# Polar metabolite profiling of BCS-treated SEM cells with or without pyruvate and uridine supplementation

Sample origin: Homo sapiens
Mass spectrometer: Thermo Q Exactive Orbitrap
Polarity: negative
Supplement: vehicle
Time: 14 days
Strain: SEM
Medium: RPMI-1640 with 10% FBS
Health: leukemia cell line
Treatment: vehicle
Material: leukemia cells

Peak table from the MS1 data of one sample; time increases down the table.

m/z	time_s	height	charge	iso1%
681.046	135	1.4e5	1	51
159.103	135	1.4e5	-	-
646.987	135	1.0e5	1	29
233.039	135	7.2e4	-	-
96.977	135	7.2e4	-	-
746.563	135	6.8e4	-	-
118.041	135	6.6e4	-	-
415.009	135	6.5e4	-	-
562.972	135	6.2e4	-	-
285.995	136	7.9e4	-	-
514.284	136	1.3e5	1	45
129.030	136	8.8e4	-	-
111.045	136	7.2e4	-	-
151.993	136	6.9e4	-	-
561.969	137	2.4e5	-	-
171.103	138	7.9e5	1	9
178.984	138	2.9e5	-	-
257.981	138	2.7e5	-	-
318.985	138	2.5e5	1	24
207.012	138	2.5e5	-	-
547.952	138	2.1e5	1	26
449.048	138	1.9e5	1	21
145.087	138	1.8e5	-	-
185.028	138	1.7e5	-	-
148.988	138	1.7e5	-	-
127.076	138	1.6e5	-	-
395.968	138	7.9e4	-	-
274.000	138	7.6e4	-	-
396.961	138	6.6e4	-	-
245.039	138	6.6e4	-	-
249.077	138	6.3e4	-	-
412.973	138	5.7e4	-	-
513.994	138	5.7e4	-	-
285.126	139	9.5e4	-	-
336.996	139	9.2e4	-	-
381.092	139	9.0e4	-	-
126.995	139	9.3e5	-	-
197.012	139	7.4e5	-	-
176.035	139	5.2e5	-	-
480.974	139	3.9e5	1	23
